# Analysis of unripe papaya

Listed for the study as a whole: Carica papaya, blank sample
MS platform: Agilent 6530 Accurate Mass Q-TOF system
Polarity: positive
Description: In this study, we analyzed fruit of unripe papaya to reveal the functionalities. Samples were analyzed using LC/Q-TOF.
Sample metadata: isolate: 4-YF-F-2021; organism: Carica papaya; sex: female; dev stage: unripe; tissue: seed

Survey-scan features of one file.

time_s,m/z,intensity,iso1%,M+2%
2032,228.195,3.2e3,-,-
2032,158.081,1.3e3,-,-
2032,244.189,1.4e3,-,-
2032,199.166,1.3e3,-,-
2033,391.281,2.8e3,-,-
2033,172.095,1.8e3,-,-
2033,117.092,1.4e3,-,-
2035,273.095,2.0e3,-,-
2035,448.292,2.1e3,-,-
2035,313.361,1.2e3,-,-
2035,205.138,1.3e3,-,-
2036,129.018,2.9e3,-,-
2036,185.081,2.8e3,-,-
2036,405.296,2.2e3,-,-
2036,259.155,1.9e3,-,-
2036,427.308,1.5e3,43,-
2036,427.370,1.3e3,-,-
2036,139.001,1.6e3,-,-
2036,112.086,1.5e3,-,-
2036,447.268,1.4e3,-,-
2036,155.151,1.2e3,-,-
2036,529.296,1.2e3,-,-
2036,217.032,1.1e3,-,-
2036,438.376,1.2e3,-,-
2036,157.012,1.2e3,-,-
2037,172.097,2.4e3,-,-
2037,228.194,2.5e3,-,-
2037,449.321,1.3e3,-,-
2038,226.180,1.2e3,-,-
2038,130.049,1.5e3,-,-
2039,207.160,1.2e3,-,-
2039,398.228,1.4e3,-,-
2039,394.346,1.3e3,-,-
2040,427.312,1.2e3,-,-
2040,452.325,1.5e3,-,-
2041,230.245,1.6e3,-,-
2041,244.189,1.3e3,-,-
2041,228.194,2.7e3,-,-
2041,114.091,2.2e3,-,-
2042,320.284,2.8e3,20,-
2042,264.194,1.6e3,-,-
2042,341.264,1.2e3,-,-
2042,240.129,1.6e3,-,-
2043,350.323,2.2e3,-,-
2043,369.424,1.2e3,-,-
2046,297.238,1.6e3,-,-
2047,200.171,2.4e3,-,-
2047,289.241,1.5e3,-,-
2047,293.278,1.4e3,-,-
2047,427.371,1.3e3,-,-
2047,300.286,1.2e3,-,-
2048,205.085,1.7e3,-,-
2048,158.152,1.2e3,-,-
2049,276.258,1.9e3,-,-
2049,117.091,1.4e3,-,-
2049,434.277,1.5e3,-,-
2050,434.269,1.7e3,-,-
2050,306.292,1.5e3,-,-
2050,358.292,2.0e3,-,-
2050,193.143,1.5e3,-,-
2050,438.373,1.2e3,-,-
2051,628.373,1.7e3,-,-
2051,425.214,1.5e3,-,-
2051,207.159,1.3e3,-,-
2052,244.187,1.3e3,-,-
2053,424.363,1.2e3,-,-
2053,240.131,1.2e3,-,-
2053,528.408,1.1e3,-,-
2053,434.274,1.3e3,-,-
2054,270.169,1.3e3,-,-
2055,304.292,1.3e3,-,-
2055,280.161,1.2e3,-,-
2055,452.329,1.4e3,-,-
2056,336.310,2.4e3,-,-
2056,350.319,1.2e3,-,-
2057,392.286,1.4e3,-,-
2057,449.330,1.4e3,-,-
2057,193.142,1.2e3,-,-
2058,380.334,1.6e3,32,-
2058,520.267,2.2e3,35,-
2058,369.165,1.4e3,-,-
2058,226.178,1.2e3,-,-
2058,441.302,1.4e3,-,-
2059,491.232,1.2e3,-,-
2060,584.481,1.6e3,52,-
2060,172.101,1.7e3,-,-
2061,658.498,1.2e3,-,-
2061,441.295,1.7e3,-,-
2061,427.368,1.6e3,-,-
2062,427.306,2.5e3,26,-
2062,280.261,2.2e3,-,-
2062,230.248,1.2e3,-,-
2062,226.176,1.3e3,-,-
2063,117.091,1.3e3,-,-
2063,405.304,1.7e3,-,-
2063,449.331,1.4e3,-,-
2064,158.081,1.3e3,-,-
2064,440.355,1.2e3,-,-
2064,434.272,1.2e3,-,-
2066,275.255,2.9e3,-,-
2066,240.131,1.2e3,-,-
2068,304.244,1.3e3,-,-
2068,452.326,1.8e3,-,-
2068,477.363,1.5e3,-,-
2069,230.245,1.6e3,-,-
2069,449.326,1.4e3,-,-
2069,304.294,1.2e3,-,-
2069,172.100,2.4e3,-,-
2069,427.370,1.4e3,-,-
2069,447.115,1.3e3,-,-
2069,371.098,2.1e3,-,-
2069,464.128,1.9e3,-,-
2069,223.063,1.7e3,-,-
2069,494.167,1.3e3,-,-
2070,297.080,1.7e3,-,-
2071,441.299,2.2e3,-,-
2072,389.394,1.1e3,-,-
2072,158.081,1.2e3,-,-
2072,155.145,1.2e3,-,-
2073,350.321,1.4e3,-,-
2073,398.231,2.2e3,-,-
2074,244.188,1.4e3,-,-
2074,488.388,1.3e3,-,-
2074,372.313,1.2e3,-,-
2074,449.331,1.3e3,-,-
2074,268.261,3.5e3,-,-
2074,355.282,1.3e3,-,-
2075,230.247,1.2e3,-,-
2075,226.179,1.2e3,-,-
2075,544.451,1.7e3,48,-
2075,427.372,1.7e3,-,-
2075,280.161,1.3e3,-,-
2075,127.146,1.2e3,-,-
2076,172.097,2.6e3,-,-
2076,193.143,1.3e3,-,-
2076,570.453,1.3e3,39,-
2076,117.091,1.5e3,-,-
2076,444.388,1.2e3,-,-
2077,452.332,1.7e3,-,-
2077,193.145,1.2e3,-,-
2077,441.301,2.3e3,-,-
2077,115.079,1.2e3,-,-
2078,424.358,1.3e3,-,-
2078,130.050,2.0e3,-,-
2079,441.295,2.2e3,-,-
2079,382.438,1.3e3,-,-
2080,112.086,1.6e3,-,-
2081,270.169,1.2e3,-,-
2081,155.148,1.2e3,-,-
2081,452.334,1.6e3,-,-
2082,193.142,1.2e3,-,-
2082,410.370,1.2e3,-,-
2082,244.192,1.3e3,-,-
2082,396.333,1.2e3,-,-
2083,353.319,1.4e3,-,-
2083,427.307,1.3e3,-,-
2084,449.331,1.4e3,-,-
2084,441.298,2.0e3,-,-
2084,526.427,1.7e3,41,-
2084,350.323,1.3e3,-,-
2085,410.365,1.2e3,31,-
2085,629.376,1.2e3,-,-
2085,452.327,1.7e3,-,-
2085,471.339,1.2e3,-,-
2086,441.300,2.0e3,-,-
2086,404.159,1.4e3,-,-
2087,205.084,1.9e3,-,-
2087,158.082,1.2e3,-,-
2087,226.178,1.3e3,-,-
2088,172.099,2.1e3,-,-
2088,427.370,1.7e3,34,-
2088,457.270,1.1e3,-,-
2088,451.356,1.2e3,-,-
2089,230.245,1.5e3,-,-
2089,482.402,2.0e3,-,-
2089,207.159,1.4e3,-,-
2090,336.301,1.4e3,-,-
2090,405.298,2.3e3,-,-
2090,419.471,1.5e3,-,-
2090,427.308,1.4e3,-,-
2091,193.135,1.5e3,-,-
2091,251.046,1.3e3,-,-
2091,358.246,1.4e3,-,-
2091,449.331,1.2e3,-,-
2091,226.180,1.2e3,-,-
2092,477.364,1.8e3,37,-
2092,155.149,1.1e3,-,-
2092,245.115,1.5e3,-,-
2092,137.059,2.6e3,-,-
2092,130.048,1.6e3,-,-
2092,178.128,1.3e3,-,-
2092,281.154,1.3e3,-,-
2092,193.130,1.9e3,-,-
2092,427.373,1.8e3,-,-
2093,283.169,1.7e3,-,-
2093,449.331,1.3e3,-,-
2093,453.320,1.7e3,-,-
2093,158.081,1.1e3,-,-
2094,452.325,2.0e3,-,-
2094,629.373,1.2e3,-,-
